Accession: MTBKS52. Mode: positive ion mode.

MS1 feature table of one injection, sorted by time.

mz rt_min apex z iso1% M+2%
118.091 0.86 4.7e1 - - -
304.148 0.89 2.8e1 - - -
271.073 0.93 8.2e1 - - -
432.148 0.93 7.4e1 - - -
561.183 0.93 7.1e1 - - -
638.177 0.93 4.6e1 - - -
204.086 0.93 4.1e1 - - -
106.056 0.93 3.8e1 - - -
184.077 0.93 2.7e1 - - -
835.194 0.94 7.4e1 - - -
261.030 0.94 6.9e1 - - -
307.072 0.94 5.8e1 - - -
1006.229 0.94 5.2e1 - - -
120.069 0.94 4.4e1 - - -
679.657 0.94 3.7e1 - - -
187.109 0.94 3.1e1 - - -
1007.246 0.94 3.0e1 - - -
1192.787 0.94 2.2e1 - - -
448.142 0.95 8.4e1 - - -
1578.348 0.95 7.7e1 2 108 -
712.151 0.95 6.3e1 2 44 -
381.527 0.95 5.7e1 - - -
462.164 0.96 7.3e1 - - -
1139.160 0.96 6.2e1 - - -
175.115 0.96 3.8e1 - - -
613.122 0.96 3.6e1 - - -
1141.150 0.96 6.2e1 - - -
576.059 0.96 4.7e1 - - -
1545.216 0.96 3.4e1 - - -
454.987 0.97 4.3e1 - - -
860.063 0.97 4.2e1 1 85 -
806.123 0.97 2.5e1 - - -
241.149 0.97 2.4e1 - - -
841.162 0.97 2.2e1 - - -
625.025 0.98 8.2e1 - - -
569.086 0.98 6.5e1 - - -
125.026 0.98 2.7e1 - - -
965.098 0.99 7.1e1 - - -
1543.229 0.99 5.4e1 - - -
1239.096 0.99 4.9e1 - - -
607.039 0.99 3.3e1 - - -
304.143 0.99 2.5e1 - - -
980.048 0.99 2.5e1 - - -
705.023 1.00 2.5e1 - - -
1163.171 1.00 1.5e1 - - -
805.128 1.01 6.2e1 - - -
293.052 1.01 5.3e1 - - -
105.111 1.01 1.7e1 - - -
499.088 1.01 4.8e1 - - -
518.974 1.01 3.3e1 - - -
836.076 1.01 3.2e1 - - -
860.047 1.01 2.9e1 - - -
174.897 1.02 1.8e1 - - -
462.162 1.03 3.7e1 - - -
1140.166 1.03 3.1e1 - - -
247.042 1.03 1.6e1 - - -
454.986 1.04 4.9e1 - - -
777.064 1.04 4.6e1 - - -
739.116 1.05 6.8e1 - - -
396.010 1.05 5.8e1 - - -
837.078 1.05 5.1e1 - - -
707.170 1.05 4.3e1 - - -
491.153 1.05 3.7e1 - - -
509.001 1.05 3.1e1 - - -
541.100 1.05 2.3e1 - - -
841.141 1.05 2.1e1 - - -
514.106 1.05 1.9e1 - - -
499.079 1.06 4.4e1 - - -
558.066 1.06 3.3e1 - - -
145.056 1.06 2.8e1 - - -
348.054 1.06 2.2e1 - - -
120.072 1.07 2.4e1 - - -
874.008 1.07 2.3e1 - - -
335.048 1.07 2.2e1 - - -
807.130 1.07 1.7e1 - - -
275.985 1.07 4.9e1 - - -
494.999 1.07 3.8e1 - - -
131.054 1.07 1.7e1 - - -
105.119 1.07 1.5e1 - - -
531.024 1.09 3.5e1 - - -
501.103 1.09 1.4e1 - - -
643.127 1.09 1.4e1 - - -
396.014 1.12 5.7e1 - - -
324.013 1.12 1.5e1 - - -
116.044 1.12 2.0e1 - - -
138.061 1.12 1.6e1 - - -
116.039 1.13 1.7e1 - - -
775.061 1.14 1.4e1 - - -
277.968 1.15 3.7e1 - - -
531.032 1.15 3.3e1 - - -
141.960 1.15 2.0e1 - - -
102.065 1.16 1.6e1 - - -
491.146 1.16 1.5e1 - - -
145.056 1.17 2.6e1 - - -
455.085 1.18 3.0e1 - - -
432.999 1.18 2.5e1 - - -
805.130 1.18 1.7e1 - - -
275.988 1.18 5.6e1 - - -
397.029 1.18 3.0e1 - - -
611.030 1.18 1.9e1 - - -
163.062 1.18 1.5e1 - - -
739.094 1.19 3.2e1 - - -
558.071 1.19 2.1e1 - - -
150.062 1.20 2.6e1 - - -
543.104 1.21 5.8e1 - - -
476.138 1.21 4.3e1 - - -
127.042 1.22 4.8e1 - - -
557.091 1.22 2.1e1 - - -
576.053 1.22 2.0e1 - - -
570.024 1.22 1.5e1 - - -
157.015 1.23 2.0e1 - - -
365.087 1.23 6.2e1 - - -
721.025 1.23 1.7e1 - - -
589.034 1.24 4.3e1 - - -
476.145 1.24 3.8e1 - - -
723.146 1.25 3.1e1 - - -
396.014 1.26 5.6e1 - - -
738.095 1.26 4.3e1 - - -
275.983 1.27 6.2e1 - - -
219.092 1.27 1.8e1 - - -
396.021 1.28 5.5e1 - - -
739.104 1.28 3.3e1 - - -
136.071 1.28 1.5e1 - - -
145.055 1.29 2.7e1 - - -
157.012 1.29 2.5e1 - - -
261.029 1.29 2.0e1 - - -
158.965 1.29 2.0e1 - - -
245.110 1.29 1.5e1 - - -
263.010 1.29 7.1e1 - - -
141.967 1.30 2.3e1 - - -
127.044 1.32 3.9e1 - - -
338.082 1.32 1.9e1 - - -
136.065 1.33 7.6e1 - - -
112.055 1.33 4.5e1 - - -
279.031 1.33 2.0e1 - - -
109.033 1.33 1.6e1 - - -
588.025 1.34 2.6e1 - - -
744.017 1.34 1.9e1 - - -
588.038 1.34 2.6e1 - - -
275.995 1.34 2.2e1 - - -
141.962 1.34 2.2e1 - - -
263.005 1.35 4.6e1 - - -
155.035 1.35 2.0e1 - - -
382.068 1.36 6.6e1 - - -
113.970 1.36 1.8e1 - - -
275.012 1.36 1.8e1 - - -
373.938 1.36 1.4e1 - - -
407.970 1.38 2.5e1 - - -
268.951 1.38 1.5e1 - - -
145.017 1.39 1.9e1 - - -
134.048 1.40 2.8e1 - - -
102.061 1.40 2.5e1 - - -
433.954 1.40 2.9e1 - - -
147.084 1.41 2.7e1 - - -
571.022 1.41 2.6e1 - - -
401.935 1.42 5.6e1 - - -
175.026 1.42 5.6e1 - - -
269.966 1.42 4.8e1 - - -
123.062 1.42 2.6e1 - - -
419.947 1.43 7.1e1 - - -
465.961 1.43 2.2e1 - - -
104.060 1.44 5.7e1 - - -
141.966 1.44 2.5e1 - - -
113.973 1.44 1.4e1 - - -
431.942 1.45 4.9e1 - - -
118.091 1.46 2.2e1 - - -
664.072 1.47 5.2e1 - - -
589.030 1.47 3.5e1 - - -
601.036 1.47 3.1e1 - - -
544.036 1.47 2.6e1 - - -
320.131 1.48 6.6e1 - - -
170.020 1.48 3.4e1 - - -
464.963 1.48 3.0e1 - - -
444.939 1.48 1.6e1 - - -
405.968 1.49 8.2e1 - - -
461.948 1.49 7.8e1 - - -
161.093 1.49 1.6e1 - - -
448.965 1.49 1.4e1 - - -
222.059 1.50 8.3e1 - - -
141.018 1.50 8.2e1 - - -
227.013 1.50 7.4e1 - - -
228.046 1.50 6.7e1 - - -
451.971 1.50 3.3e1 - - -
123.013 1.50 3.2e1 - - -
445.959 1.50 1.9e1 - - -
428.018 1.50 1.6e1 - - -
263.951 1.50 1.4e1 - - -
133.063 1.51 3.1e1 - - -
245.074 1.51 1.8e1 - - -
440.962 1.51 6.8e1 - - -
589.039 1.51 5.1e1 - - -
193.035 1.51 1.6e1 - - -
111.014 1.52 7.7e1 - - -
157.015 1.52 6.5e1 - - -
147.033 1.52 5.4e1 - - -
189.120 1.52 3.8e1 - - -
187.111 1.52 3.1e1 - - -
140.013 1.52 1.8e1 - - -
568.109 1.53 4.9e1 - - -
127.043 1.53 4.4e1 - - -
